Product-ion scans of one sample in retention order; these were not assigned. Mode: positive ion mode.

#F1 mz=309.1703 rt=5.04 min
183.1730 100
95.0855 27
184.1747 17
109.1002 17
110.1049 13
85.1009 13
247.1575 10
123.1154 8
221.0258 8
83.0857 8
287.1577 8
97.1076 7
161.0568 7
293.1582 7
247.1784 7
99.1135 6
279.1239 6
175.1401 6
283.1885 6
109.0736 6
162.0611 6
208.0808 6
227.1361 6
139.1035 6
299.1450 6
129.9293 6
161.0922 6
307.2158 6

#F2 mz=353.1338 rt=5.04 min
353.1352 100
351.2128 11
183.1800 4
342.2461 3
143.0535 3
169.1164 3
239.1385 3
277.2186 3
163.1448 3
174.0619 3
201.1122 3
239.1047 3
286.1031 3
261.2256 3
80.0498 3
309.1638 3
152.9605 3
266.1249 3
337.2430 3
186.0349 3
227.1271 3
248.9316 3
317.2274 3
118.9423 3
332.2139 3
96.0865 3
211.1207 3
333.2108 3

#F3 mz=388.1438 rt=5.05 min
365.1289 100
383.1399 54
347.1193 52
275.1506 47
257.1414 37
239.1302 30
148.9863 19
348.1278 16
385.1346 16
366.1326 15
331.1541 12
293.1607 11
367.1588 10
225.1219 10
258.1405 9
277.1523 9
176.9860 9
356.1218 8
357.1096 8
276.1533 8
164.9600 8
206.1275 8
318.1143 8
135.1139 8
175.1059 8
187.1468 8
259.1460 7
98.9856 7

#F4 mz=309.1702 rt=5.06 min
183.1734 100
109.1010 57
85.1004 18
165.1606 15
184.1786 14
123.1209 13
95.0870 13
101.0977 12
81.0691 12
113.1286 10
232.1091 9
147.1192 9
155.1412 9
275.1975 9
279.1272 9
108.0740 9
263.2011 9
293.1893 9
265.1485 8
107.0893 8
227.1420 8
189.1697 8
245.2338 8
273.1938 8
83.0812 7
264.2224 7
291.1928 7
165.0901 7

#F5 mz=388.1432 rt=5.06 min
365.1282 100
257.1423 80
383.1406 51
347.1177 47
239.1340 45
275.1517 29
366.1324 25
374.1314 25
240.1364 18
348.1132 16
367.1604 16
258.1436 16
276.1542 16
331.1521 14
367.1239 14
356.1288 12
147.0830 11
207.1316 11
249.1577 10
357.1381 10
203.1210 10
385.1421 10
102.0243 10
156.0150 10
241.1741 10
333.1359 10
206.1074 9
373.2226 9

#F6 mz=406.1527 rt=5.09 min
365.1306 100
383.1296 42
401.1166 38
384.1401 35
239.1282 33
215.1389 26
255.2577 26
256.9202 26
367.1332 26
111.0803 26
133.1018 26
348.1301 25
224.9338 25
364.1375 25
195.0980 24
356.1473 24
366.1015 24
391.0636 24
98.1064 24
317.1671 23
390.2611 23
401.1493 23
166.0864 22
295.2166 22
386.2376 22
239.1970 22
374.1459 21
383.1928 21

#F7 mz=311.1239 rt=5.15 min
311.1260 100
142.9368 13
183.1717 9
85.1006 6
287.0532 6
93.0671 5
153.0881 5
228.0939 5
85.0620 4
309.1997 4
172.1007 4
195.1453 4
211.1698 4
245.0780 4
147.1144 4
121.0987 4
282.1512 4
151.1131 4
159.0576 4
109.1010 4
169.1216 4
95.0853 4
193.1183 4
83.0911 4
175.0664 4
258.1851 4
277.2186 4
184.1746 3

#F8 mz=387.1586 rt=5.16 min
341.1278 100
359.1455 52
268.2635 38
365.1241 36
323.1239 28
324.1232 28
154.9300 24
136.9219 23
172.9421 23
347.1212 23
179.1399 20
213.1323 18
364.1436 18
385.1940 17
342.1303 17
113.1285 16
179.9799 16
366.2173 16
95.0689 16
357.1020 16
366.1290 16
325.1063 15
199.0767 15
278.0476 15
321.1280 15
275.1486 15
327.2179 15
139.0753 15

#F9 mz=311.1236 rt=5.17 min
311.1248 100
142.9371 19
183.1774 5
295.2201 5
252.1005 5
249.2142 5
251.1565 5
131.0000 5
273.1478 5
160.9431 4
95.0785 4
81.0698 4
127.1045 4
155.1065 4
99.0847 4
161.0265 4
85.0969 4
309.2056 4
109.0981 4
271.2630 4
107.0852 4
165.1230 4
171.1048 4
293.1684 4
273.1840 4
147.1168 4
231.2548 4
295.7571 4

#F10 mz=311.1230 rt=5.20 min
311.1246 100
142.9368 20
309.2019 9
302.1819 8
144.0288 8
199.1694 7
267.2364 7
144.1052 6
97.0272 6
133.1087 6
183.1746 6
143.9428 6
233.2172 6
198.0503 6
245.0624 6
294.2224 6
139.1095 6
123.1176 6
165.1240 6
197.0488 6
85.0969 5
135.0768 5
294.2668 5
160.9432 5
95.0786 5
221.1205 5
277.2164 5
184.1803 5

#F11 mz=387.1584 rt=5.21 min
305.1047 100
364.1422 99
368.7343 95
341.1303 78
368.2357 77
359.1333 74
347.1226 69
136.9204 55
323.1165 55
325.1241 53
383.1338 50
265.2092 47
335.1952 45
366.7339 45
377.1597 45
212.1108 43
195.1842 38
225.1518 38
199.1301 38
124.9863 37
356.1661 37
145.0433 37
204.0212 37
275.1283 37
343.1303 37
100.9497 36
365.1276 35
223.0751 34

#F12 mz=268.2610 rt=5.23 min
268.2633 100
155.1066 10
121.0287 6
259.1423 6
249.1898 5
81.0681 5
147.1120 5
227.0373 5
227.1212 5
99.1125 5
139.1200 5
123.1132 4
124.1245 4
189.0029 4
185.1484 4
249.1359 4
211.2021 4
125.0976 4
97.1038 4
121.0944 4
193.1931 4
99.0788 3
209.0438 3
95.0864 3
215.1741 3
135.0746 3
266.2712 3
180.9586 2

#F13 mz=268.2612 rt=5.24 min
268.2637 100
127.0738 10
191.0691 10
214.1392 9
185.0891 8
160.0358 7
196.0726 7
212.2126 7
223.1409 7
245.0878 7
252.2021 7
151.0488 7
250.1425 7
98.9819 6
231.1978 6
254.0957 6
227.2055 6
239.1051 6
235.8847 6
135.1210 6
257.1377 6
199.0490 5
211.2165 5
211.1962 5
251.1980 5
210.1505 4
249.1488 4
226.0729 3

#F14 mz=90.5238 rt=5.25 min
79.0164 100
88.0233 39
87.9834 19
80.9302 13

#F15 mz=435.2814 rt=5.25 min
435.2838 100
417.2745 45
121.0411 20
139.0488 20
341.1325 18
305.1199 17
125.0963 15
433.2314 13
171.1039 10
315.1330 9
373.1459 9
425.7015 9
244.9539 9
303.1519 9
307.1605 9
95.0889 8
188.0959 8
433.2673 8
95.0438 8
415.7167 8
172.9507 8
391.1667 8
136.9176 7
337.1075 7
410.0752 7
244.1602 7
331.1996 7
171.1624 7

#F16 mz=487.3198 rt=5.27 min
487.3255 100
215.1424 5
445.2792 5
443.2571 4
275.1388 4
153.0909 4
239.1237 3
245.1389 3
413.3262 3
361.2249 3
485.2829 3
263.1663 3
117.0509 3
240.1250 3
269.2156 3
473.2249 3
484.2463 3
161.0926 3
361.1876 3
459.2672 3
109.0967 3
200.9377 3
257.1251 3
290.2187 3
312.1794 3
155.1069 3
347.1090 3
185.0811 3

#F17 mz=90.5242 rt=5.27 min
79.0163 100
88.0203 91
88.5224 36
90.5244 34
81.5204 34
88.0992 19
80.5297 18

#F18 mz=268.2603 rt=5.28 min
179.0684 100
211.2079 100
207.0977 89
236.0896 89
189.0909 86
137.1017 77
234.0848 76
177.0897 71
151.1101 70
200.0303 68
251.2034 68
249.1489 67
255.1598 61
213.1793 41
189.1237 36
155.0053 30
221.1092 29
209.0413 26

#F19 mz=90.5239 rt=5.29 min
88.0218 100
79.0142 49
82.0190 24
79.0630 22

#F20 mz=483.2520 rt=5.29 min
483.2585 100
481.2767 11
409.2617 9
481.3138 8
322.2853 8
481.2356 8
449.2609 8
347.1985 7
480.3520 7
265.1557 6
115.0100 6
480.2865 6
137.0621 6
371.2422 6
251.0247 6
423.1843 6
190.0911 6
175.1326 6
271.1293 6
282.1620 6
357.2045 6
450.7555 6
337.0861 6
338.3516 6
140.0467 6
169.0987 6
343.2455 6
284.1982 5

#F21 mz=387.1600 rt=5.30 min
341.1292 100
342.1235 56
359.1396 56
136.9208 47
366.1385 45
364.1459 44
323.1226 43
365.1353 41
205.1148 38
385.2086 35
269.0360 31
138.1010 30
245.1347 29
325.1392 29
171.1052 28
348.2005 28
329.2721 28
119.0881 27
145.1036 27
330.0888 27
97.1059 26
231.1647 26
191.1380 25
367.7341 25
382.1192 25
312.1372 24
125.0916 24
172.9487 24

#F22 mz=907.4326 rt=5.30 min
641.2826 100
227.1265 43
642.2902 40
453.1774 39
643.2877 17
227.0604 17
907.4416 16
245.0690 14
454.1719 14
301.0858 11
905.5372 11
471.1812 10
647.3085 9
449.2778 8
606.3578 8
475.1319 8
608.2853 8
905.4825 8
368.2992 8
246.0718 7
576.3535 7
299.3123 7
145.0820 7
153.0934 7
228.1370 7
304.8837 7
147.0592 7
401.2369 7

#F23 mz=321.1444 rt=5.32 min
321.1492 100
97.0999 36
263.0858 35
125.0955 34
227.0599 29
209.0532 27
259.0851 23
245.0662 21
319.1903 19
153.0212 19
163.1172 18
235.0754 18
228.0524 18
290.1644 18
171.0986 17
210.0525 16
236.0957 16
247.0829 16
129.0712 15
172.9455 15
227.0976 15
249.0629 15
195.1041 15
262.1567 15
314.1482 15
98.1027 14
84.0556 14
287.1617 14

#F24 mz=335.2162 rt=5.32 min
335.2189 100
333.2384 9
320.1807 8
272.0181 8
311.6873 7
293.1384 7
195.1013 7
267.1557 7
123.1157 6
247.1236 6
215.0694 6
163.1146 6
266.2030 6
333.1295 6
333.3002 6
149.0935 5
209.0413 5
209.0816 5
263.1953 5
202.0706 5
211.0864 5
266.0963 5
333.1944 5
280.2229 5
291.1179 5
254.2482 5
289.1381 4
289.2126 4

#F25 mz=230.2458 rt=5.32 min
230.2482 100
212.2347 19
133.0987 15
198.1208 15
130.9957 13
171.1052 12
213.0718 12
228.2628 11
213.1212 9
200.0753 8
187.9731 5

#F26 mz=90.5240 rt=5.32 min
88.0219 100
79.0160 64
90.5236 34
85.5162 31
88.2300 28
79.4971 23
88.1291 18

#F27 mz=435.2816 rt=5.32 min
435.2853 100
417.2746 38
121.0376 28
433.2509 26
139.0504 13
333.1458 12
351.1476 12
239.1391 12
341.1327 12
407.3434 12
418.2734 11
342.1447 10
123.0781 10
305.1039 10
279.1611 10
167.1452 10
310.0661 9
432.3014 9
136.1131 9
356.6704 9
265.1750 9
155.1069 9
223.1351 9
317.2033 9
429.2529 9
125.0889 9
366.2624 9
425.2502 9

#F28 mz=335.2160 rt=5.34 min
335.2176 100
295.1384 13
268.2268 13
107.0854 13
267.2144 13
272.2740 12
333.2064 12
159.1156 12
202.1157 12
253.0720 12
333.2854 12
151.1001 11
245.0721 11
302.3692 11
291.2433 11
315.7161 11
317.2066 10
311.1848 10
333.1691 9
219.1272 9
260.1977 9
319.2232 9
201.1633 9
207.0975 9
145.1034 9
213.1617 9
316.2149 9
163.1145 8

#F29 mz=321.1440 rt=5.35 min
319.1876 100
227.0632 98
185.0981 83
153.0227 75
195.0956 72
159.0779 68
259.1560 68
135.1164 67
309.1378 67
235.1363 63
165.0930 62
230.1277 61
285.1617 61
133.0629 59
213.1820 58
151.0683 57
172.1114 56
245.1407 56
308.1518 56
301.2455 55
166.1533 54
301.0935 54
281.1215 53
117.0723 52
206.0706 52
297.1077 52
125.0944 51
277.0069 51

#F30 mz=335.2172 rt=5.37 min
335.2191 100
266.2132 14
196.0724 11
254.0955 11
332.1973 11
317.1854 11
301.2176 10
135.1140 10
153.0906 10
219.1717 10
199.0600 10
166.0763 9
161.1403 9
261.1165 9
327.6736 9
213.0337 9
307.1950 9
115.0354 9
113.0630 8
195.0982 8
208.1010 8
195.1177 8
215.1479 8
217.1053 8
250.9392 8
291.1853 8
247.1733 8
292.2867 8

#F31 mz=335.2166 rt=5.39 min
335.2183 100
205.0919 20
189.0770 19
184.0751 17
209.1246 17
229.0331 17
294.2468 17
252.1326 16
272.1591 16
314.1339 15
239.1605 15
333.2009 15
218.1507 14
265.1036 14
266.2035 13
252.2021 12
266.2650 12
301.1419 12
291.0294 11
268.2725 11
333.3363 11
181.0793 10
293.2780 10
156.1098 10
163.1196 10
293.1962 9
317.2280 9
317.1925 7

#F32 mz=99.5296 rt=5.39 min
97.0254 100
88.0226 91
79.0116 78

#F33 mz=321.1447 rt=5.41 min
321.1467 100
159.1180 11
111.1161 11
247.0795 11
119.0796 10
169.1606 10
295.2614 10
81.9810 10
95.0845 10
93.0673 10
303.1275 9
153.1646 9
207.1004 9
263.2306 9
165.0852 9
243.1814 9
305.2414 9
123.1155 8
202.7641 8
235.1317 8
259.1617 8
276.1033 8
95.0515 8
113.1286 8
148.1229 8
243.1318 8
289.1479 8
153.1301 8

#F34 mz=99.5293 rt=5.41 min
79.0142 100
97.0274 89
78.9974 76
97.0077 68
88.0207 59

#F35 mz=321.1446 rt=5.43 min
321.1454 100
245.0687 23
99.1164 21
199.1414 19
301.2106 19
111.1160 17
299.1554 17
277.0894 16
101.0557 15
271.1812 15
279.1567 15
199.0234 14
95.0883 14
109.0986 13
121.0965 13
227.0612 13
250.1137 13
319.1481 13
283.1652 13
319.3224 13
256.2158 13
319.1943 13
311.1563 12
248.0814 12
279.0907 12
207.1059 12
304.1398 12
259.1775 12

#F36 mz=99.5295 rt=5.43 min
79.0187 100
87.9441 83
98.0040 80
88.0187 72
76.9342 60

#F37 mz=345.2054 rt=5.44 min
308.2972 100
327.1938 33
343.1304 30
309.2929 27
345.2021 26
232.1244 24
311.2932 24
303.1306 23
195.0258 22
126.1033 22
326.3173 21
329.2172 21
108.0885 21
343.3775 21
237.2276 20
339.1494 20
341.1168 19
328.1528 18
183.1713 18
278.2865 18
315.6591 18
205.0488 18
266.2067 18
125.0931 17
183.1956 17
189.1370 17
326.3044 17
121.1051 17

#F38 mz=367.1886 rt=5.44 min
367.1939 100
365.1882 54
365.2231 38
365.1405 38
365.2145 37
181.0898 35
253.1508 31
106.0846 29
206.1132 29
349.7315 29
265.1065 28
285.1681 28
326.2124 28
172.0016 27
361.1717 26
305.2446 25
141.0864 25
189.1589 24
191.0963 23
211.0860 23
258.1020 23
348.1514 23
103.0785 23
195.1732 23
365.1970 23
193.1242 22
252.1227 22
350.2341 22

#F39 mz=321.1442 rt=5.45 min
321.1464 100
299.1667 14
133.1019 14
143.0989 13
124.0736 13
107.0853 13
211.0573 13
277.2023 13
280.1892 12
113.1286 11
174.0831 11
93.0634 11
305.1788 11
105.0683 10
319.2515 10
216.9558 10
304.1505 10
310.1603 10
99.0907 9
161.0923 9
275.1484 9
240.7573 9
199.1078 9
312.1227 9
111.0762 8
170.0055 8
231.1765 8
262.9142 8

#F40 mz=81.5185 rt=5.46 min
79.0161 100

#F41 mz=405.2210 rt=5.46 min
405.2252 100
319.6962 31
290.1675 31
239.1788 29
341.1832 29
367.2033 29
382.7453 28
319.1982 27
255.0673 26
261.1809 26
329.2081 26
403.1768 26
335.2465 25
402.7574 25
333.1981 25
149.1055 25
237.1363 25
281.0627 25
322.1527 25
291.1209 24
127.1136 23
246.1294 23
378.4666 23
403.2535 22
275.2045 22
109.0987 21
201.1208 21
215.1742 21

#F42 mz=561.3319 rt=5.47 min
561.3256 100
559.3304 35
559.2733 20
447.2732 18
345.2016 17
504.3063 12
113.1011 12
422.8644 12
179.1028 11
428.7000 11
89.0582 11
181.0792 11
319.1946 11
224.0901 11
417.2354 10
123.0956 10
337.1067 10
360.1931 10
223.0367 10
246.1453 10
558.3325 10
173.1181 9
223.0575 9
544.3992 9
558.7956 9
341.2069 9
348.2223 9
207.0815 9

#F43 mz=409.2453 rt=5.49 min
409.2477 100
295.2411 19
216.1974 19
345.6646 17
162.0893 16
391.2251 16
249.1393 15
259.1266 15
331.1272 15
155.1043 15
279.2375 15
390.2894 15
315.1294 15
393.2280 14
398.1807 14
374.1544 14
377.1825 14
227.0375 14
263.1597 14
340.1072 14
234.9930 14
141.0896 13
153.0932 13
343.2379 13
239.1851 13
401.2326 13
407.2259 13
385.7300 13

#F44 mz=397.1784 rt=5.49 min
351.1490 100
333.1397 69
316.1287 47
186.1058 44
315.1321 41
117.0533 40
357.1473 34
369.1617 28
352.1529 28
379.3152 25
375.1020 25
395.2422 24
326.7595 23
269.2089 23
361.1723 22
374.1683 22
183.1689 22
187.0029 21
295.0291 21
342.1473 21
334.1441 20
320.1414 20
378.2539 20
331.1687 19
376.2090 19
321.6566 19
265.1425 18
350.9054 18

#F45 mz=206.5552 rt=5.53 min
105.0324 100
204.0524 81
195.0481 50
160.9897 25
179.0003 22
186.0459 19
88.0748 17
184.1856 16
205.0546 16
153.0094 15
196.0501 15
149.1346 14
196.8898 14
196.1170 14
149.0593 13
195.1343 13
198.1821 13
125.9829 12
108.0844 12
198.0179 12
106.0375 11
153.9883 11
197.0127 11
204.9606 9
167.9693 8
133.9758 7

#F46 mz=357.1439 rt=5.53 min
355.1529 100
149.0556 31
355.2376 21
355.1945 18
189.1288 16
142.9532 16
332.1975 16
333.1899 16
239.1647 15
262.1401 14
177.0259 14
235.1025 14
250.1359 14
142.9322 13
319.3759 13
137.0968 12
133.1028 12
211.1356 12
193.1218 12
227.1183 12
267.0512 12
189.0221 12
313.1819 12
229.0780 11
169.1191 11
245.0875 11
294.2226 11
296.1819 11

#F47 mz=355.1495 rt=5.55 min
355.1534 100
331.1979 14
142.9398 9
313.1822 7
312.1437 6
144.9331 5
180.1536 4
227.1302 4
308.1795 4
332.6532 4
293.1005 3
160.9483 3
334.1722 3
237.2190 3
293.2402 3
193.1180 3
186.0893 3
351.1548 3
201.1433 3
162.0967 3
252.2619 3
263.2368 3
319.3189 3
332.1996 3
333.7540 3
149.1322 3
165.1286 3
242.0869 3

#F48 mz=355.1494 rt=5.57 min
355.1517 100
142.9354 20
313.1857 18
331.1941 13
314.1806 7
116.0366 5
125.0576 5
312.7313 5
332.1873 5
333.1472 5
97.1027 5
309.8835 4
262.2208 4
293.2122 4
224.9878 4
334.3215 4
91.0547 4
95.0825 4
259.2161 4
313.0270 4
276.2025 4
333.1994 4
337.2135 4
353.2277 4
353.2840 4
212.2038 4
313.2841 4
127.1450 4

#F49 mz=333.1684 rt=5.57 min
253.2142 100
254.2177 31
149.0589 25
269.2773 14
320.6612 13
291.1752 12
283.1151 12
255.2103 12
277.2089 12
241.1960 11
314.1866 11
289.1377 11
314.2994 11
313.1860 11
275.0823 10
150.0644 10
113.1286 10
313.1573 10
199.0629 9
331.1869 9
269.1303 8
270.2645 8
274.1061 8
317.2099 8
197.1412 8
253.9623 8
99.0769 8
151.0748 8

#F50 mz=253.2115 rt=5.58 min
253.2121 100
223.1526 24
176.1162 22
217.1933 22
224.0633 19
98.1006 19
194.1071 19
235.1970 19
99.0788 17
121.1010 17
157.0860 17
147.1193 16
207.1576 16
195.0927 16
235.1620 16
93.0672 15
109.1007 15
165.1236 15
169.1244 15
251.1190 15
179.1427 14
154.0896 13
193.1987 13
237.9492 11
194.1625 8
152.0091 2

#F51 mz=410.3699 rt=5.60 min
410.3716 100
367.1462 35
376.3232 27
348.3267 20
340.2973 16
349.1366 16
376.1425 16
393.3522 16
293.3182 15
135.1254 15
351.1256 15
89.0618 15
225.1465 15
243.1531 14
388.6624 14
201.1403 14
387.1337 14
338.3391 14
137.1293 13
201.9738 13
408.2393 13
227.1360 13
388.2897 13
289.1813 13
261.1483 13
221.1322 12
386.1616 12
388.1368 12

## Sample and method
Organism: Homo sapiens
Mass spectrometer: maXis
Material: hand skin swab
Time: 4 months after first collection (Time2)
Method: maXis Impact, ESI positive
Extract: ethanol-water (1:1)
Study: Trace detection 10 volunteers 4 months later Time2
